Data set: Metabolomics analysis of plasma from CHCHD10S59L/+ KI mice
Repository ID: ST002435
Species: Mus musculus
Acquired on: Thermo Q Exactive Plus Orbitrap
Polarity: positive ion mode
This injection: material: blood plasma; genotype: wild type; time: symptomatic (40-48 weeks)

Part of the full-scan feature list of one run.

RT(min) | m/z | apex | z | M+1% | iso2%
5.77 | 116.108 | 2.1e6 | 1 | 7 | -
5.77 | 287.234 | 1.1e6 | 1 | 17 | -
5.77 | 98.097 | 8.4e5 | 1 | 9 | -
5.78 | 363.229 | 4.1e5 | - | - | -
5.79 | 112.076 | 6.6e5 | - | - | -
5.79 | 305.135 | 6.3e5 | - | - | -
5.79 | 319.151 | 3.8e5 | - | - | -
5.79 | 681.497 | 3.8e5 | 2 | 65 | -
5.81 | 335.197 | 7.6e5 | 1 | 20 | -
5.84 | 456.333 | 3.9e5 | - | - | -
5.86 | 180.087 | 4.7e5 | - | - | -
5.87 | 181.109 | 6.7e5 | 1 | 12 | -
5.87 | 337.213 | 4.0e5 | - | - | -
5.87 | 374.209 | 3.0e5 | - | - | -
5.88 | 226.144 | 1.8e6 | - | - | -
5.88 | 83.061 | 1.5e6 | 1 | 7 | -
5.88 | 191.107 | 1.2e6 | 1 | 13 | -
5.88 | 314.220 | 3.3e5 | - | - | -
5.89 | 134.082 | 2.4e6 | - | - | -
5.89 | 149.101 | 7.4e5 | - | - | -
5.89 | 170.060 | 7.3e5 | 1 | 12 | -
5.89 | 130.066 | 7.0e5 | - | - | -
5.90 | 159.092 | 2.3e6 | - | - | -
5.90 | 166.087 | 8.1e5 | - | - | -
5.90 | 112.076 | 6.2e5 | - | - | -
5.90 | 157.076 | 6.0e5 | - | - | -
5.90 | 243.171 | 3.5e5 | - | - | -
5.90 | 209.118 | 3.3e5 | - | - | -
5.90 | 118.066 | 2.4e6 | 1 | 12 | -
5.90 | 144.081 | 1.7e6 | 1 | 11 | -
5.90 | 132.081 | 9.8e5 | 1 | 12 | -
5.90 | 380.097 | 7.2e5 | 1 | 9 | -
5.90 | 114.067 | 7.1e5 | - | - | -
5.90 | 114.092 | 5.5e5 | - | - | -
5.90 | 158.118 | 5.3e5 | 1 | 11 | -
5.90 | 305.135 | 4.9e5 | - | - | -
5.90 | 324.128 | 4.1e5 | - | - | -
5.90 | 158.084 | 3.6e5 | - | - | -
5.90 | 546.231 | 3.5e5 | 1 | 21 | -
5.91 | 144.066 | 1.9e6 | - | - | -
5.91 | 106.087 | 1.8e6 | - | - | -
5.91 | 192.065 | 4.1e5 | 1 | 19 | -
5.91 | 209.093 | 1.1e6 | 1 | 14 | -
5.91 | 61.041 | 8.0e5 | - | - | -
5.91 | 329.244 | 6.7e5 | 1 | 22 | -
5.91 | 323.234 | 4.1e5 | 1 | 22 | -
5.92 | 120.081 | 5.3e5 | 1 | 15 | -
5.92 | 163.080 | 2.9e5 | - | - | -
5.92 | 319.112 | 4.4e5 | 1 | 19 | -
5.92 | 186.161 | 3.8e5 | - | - | -
5.93 | 227.080 | 7.6e5 | - | - | -
5.93 | 316.249 | 4.2e5 | 1 | 18 | -
5.93 | 72.082 | 1.3e6 | - | - | -
5.93 | 189.087 | 6.6e5 | - | - | -
5.93 | 86.061 | 6.3e5 | - | - | -
5.93 | 173.093 | 5.9e5 | - | - | -
5.93 | 335.146 | 5.7e5 | - | - | -
5.93 | 323.146 | 5.6e5 | - | - | -
5.93 | 337.125 | 5.1e5 | - | - | -
5.93 | 171.077 | 4.6e5 | - | - | -
5.93 | 339.141 | 4.0e5 | - | - | -
5.93 | 467.189 | 3.9e5 | 1 | 27 | -
5.93 | 351.141 | 3.5e5 | - | - | -
5.93 | 153.066 | 3.2e5 | - | - | -
5.94 | 249.062 | 1.6e6 | 1 | 11 | -
5.94 | 343.110 | 4.3e5 | - | - | -
5.95 | 114.092 | 6.3e5 | - | - | -
5.95 | 59.061 | 3.8e5 | - | - | -
5.95 | 210.111 | 3.5e5 | - | - | -
5.95 | 375.212 | 8.2e5 | 1 | 20 | -
5.95 | 325.250 | 6.0e5 | - | - | -
5.95 | 289.101 | 5.7e5 | 1 | 18 | -
5.95 | 254.095 | 4.3e5 | - | - | -
5.95 | 143.082 | 3.7e5 | - | - | -
5.96 | 385.037 | 3.0e5 | 1 | 16 | -
5.96 | 98.097 | 5.1e5 | - | - | -
5.97 | 116.108 | 1.8e6 | 1 | 8 | -
5.98 | 282.230 | 5.6e5 | 1 | 12 | -
5.98 | 173.079 | 5.0e5 | 1 | 9 | -
5.99 | 86.061 | 5.7e5 | - | - | -
5.99 | 170.079 | 4.4e5 | - | - | -
5.99 | 375.211 | 3.8e5 | - | - | -
5.99 | 217.105 | 4.2e5 | 1 | 13 | -
6.00 | 174.124 | 4.6e5 | 1 | 8 | -
6.01 | 61.041 | 6.9e5 | - | - | -
6.02 | 375.211 | 1.1e6 | - | - | -
6.02 | 305.133 | 4.9e5 | - | - | -
6.02 | 333.164 | 3.2e5 | - | - | -
6.02 | 446.248 | 3.1e5 | - | - | -
6.03 | 128.071 | 1.2e6 | - | - | -
6.03 | 80.949 | 1.9e6 | - | - | -
6.03 | 230.064 | 1.8e6 | - | - | -
6.03 | 211.069 | 9.8e5 | - | - | -
6.03 | 82.946 | 6.4e5 | - | - | -
6.03 | 203.053 | 4.4e5 | - | - | -
6.05 | 805.350 | 1.1e6 | - | - | -
6.05 | 704.870 | 8.2e5 | - | - | -
6.06 | 227.041 | 4.4e5 | - | - | -
6.06 | 839.344 | 3.9e5 | - | - | -
6.06 | 668.872 | 7.6e5 | - | - | -
6.06 | 194.115 | 4.9e5 | - | - | -
6.06 | 184.058 | 3.8e5 | - | - | -
6.06 | 135.003 | 3.0e5 | - | - | -
6.07 | 159.968 | 2.1e6 | - | - | -
6.07 | 624.849 | 1.4e6 | - | - | -
6.07 | 347.231 | 1.1e6 | 1 | 20 | -
6.07 | 160.969 | 7.7e5 | - | - | -
6.07 | 375.211 | 7.2e5 | - | - | -
6.07 | 737.362 | 6.6e5 | - | - | -
6.07 | 828.812 | 6.5e5 | - | - | -
6.07 | 799.833 | 4.5e5 | - | - | -
6.07 | 156.063 | 4.2e5 | - | - | -
6.07 | 210.111 | 3.7e5 | - | - | -
6.07 | 305.133 | 3.1e5 | - | - | -
6.07 | 500.907 | 1.2e6 | - | - | -
6.07 | 772.859 | 7.7e5 | - | - | -
6.07 | 226.862 | 5.3e5 | - | - | -
6.07 | 91.981 | 1.1e6 | - | - | -
6.08 | 432.919 | 1.6e6 | 1 | 10 | -
6.08 | 840.847 | 3.0e5 | - | - | -
6.08 | 771.857 | 2.1e6 | - | - | -
6.09 | 92.982 | 5.2e5 | - | - | -
6.10 | 144.982 | 3.0e5 | - | - | -
6.10 | 132.004 | 1.7e6 | - | - | -
6.10 | 364.932 | 9.9e5 | - | - | -
6.10 | 703.367 | 4.1e5 | - | - | -
6.10 | 199.991 | 3.7e5 | - | - | -
6.11 | 170.079 | 1.5e6 | - | - | -
6.11 | 771.356 | 1.0e6 | - | - | -
6.11 | 636.883 | 9.2e5 | - | - | -
6.11 | 805.850 | 4.9e5 | - | - | -
6.11 | 201.093 | 3.7e5 | - | - | -
6.11 | 694.835 | 3.0e5 | - | - | -
6.12 | 420.886 | 2.4e6 | - | - | -
6.12 | 80.949 | 2.2e6 | - | - | -
6.12 | 352.899 | 1.8e6 | - | - | -
6.12 | 488.874 | 1.7e6 | 1 | 10 | 32
6.12 | 218.920 | 1.6e6 | - | - | -
6.12 | 556.861 | 1.5e6 | - | - | -
6.12 | 211.070 | 1.1e6 | - | - | -
6.12 | 692.837 | 1.0e6 | - | - | -
6.12 | 760.825 | 7.6e5 | - | - | -
6.12 | 82.946 | 7.1e5 | - | - | -
6.12 | 422.883 | 7.0e5 | - | - | -
6.12 | 354.895 | 6.6e5 | - | - | -
6.12 | 90.968 | 6.1e5 | - | - | -
6.12 | 558.858 | 5.2e5 | - | - | -
6.12 | 626.847 | 4.2e5 | - | - | -
6.12 | 765.839 | 3.6e5 | 1 | 45 | -
6.12 | 731.845 | 3.1e5 | - | - | -
6.12 | 762.822 | 3.1e5 | - | - | -
6.12 | 319.151 | 1.7e6 | 1 | 19 | -
6.12 | 347.231 | 9.3e5 | - | - | -
6.12 | 327.117 | 9.1e5 | - | - | -
6.12 | 645.301 | 7.9e5 | 1 | 30 | -
6.12 | 583.326 | 4.8e5 | 1 | 34 | -
6.12 | 713.288 | 4.7e5 | - | - | -
6.12 | 227.043 | 4.5e5 | - | - | -
6.12 | 867.821 | 4.3e5 | - | - | -
6.12 | 284.911 | 3.4e5 | - | - | -
6.12 | 91.000 | 3.0e5 | - | - | -
6.13 | 623.319 | 9.1e5 | 1 | 27 | -
6.14 | 128.071 | 1.3e6 | - | - | -
6.14 | 60.045 | 3.4e5 | - | - | -
6.15 | 80.949 | 1.2e6 | - | - | -
6.18 | 83.061 | 1.1e6 | - | - | -
6.18 | 72.082 | 6.4e5 | - | - | -
6.18 | 103.055 | 5.3e5 | - | - | -
6.19 | 217.105 | 3.6e5 | - | - | -
6.19 | 61.041 | 6.9e5 | - | - | -
6.20 | 86.061 | 5.3e5 | - | - | -
6.22 | 83.061 | 1.2e6 | - | - | -
6.22 | 141.066 | 1.3e6 | 1 | 8 | -
6.22 | 123.056 | 4.8e5 | - | - | -
6.22 | 266.056 | 3.0e5 | - | - | -
6.23 | 549.989 | 5.5e5 | - | - | -
6.23 | 112.076 | 5.3e5 | - | - | -
6.24 | 86.061 | 5.7e5 | - | - | -
6.25 | 278.038 | 6.6e5 | 1 | 11 | -
6.25 | 116.108 | 5.8e5 | - | - | -
6.25 | 118.066 | 7.1e5 | 1 | 11 | -
6.25 | 414.014 | 5.5e5 | - | - | -
6.25 | 288.218 | 3.6e5 | 1 | 16 | -
6.25 | 617.977 | 3.4e5 | 1 | 15 | -
6.25 | 149.060 | 4.7e5 | 1 | 16 | -
6.26 | 482.001 | 6.6e5 | - | - | -
6.26 | 465.100 | 3.4e5 | 1 | 26 | -
6.29 | 118.066 | 5.6e5 | - | - | -
6.29 | 114.092 | 5.6e5 | - | - | -
6.30 | 136.112 | 6.0e5 | - | - | -
6.30 | 61.041 | 9.2e5 | - | - | -
6.30 | 132.066 | 3.1e5 | - | - | -
6.31 | 248.126 | 1.0e6 | 1 | 15 | -
6.31 | 567.239 | 9.7e5 | 1 | 34 | 6
6.32 | 60.045 | 4.7e5 | - | - | -
6.34 | 286.177 | 6.8e5 | 1 | 15 | -
6.34 | 555.295 | 6.0e5 | 1 | 25 | -
6.34 | 595.287 | 3.2e5 | - | - | -
6.34 | 289.101 | 1.5e6 | 1 | 16 | 5
6.34 | 150.128 | 4.3e5 | - | - | -
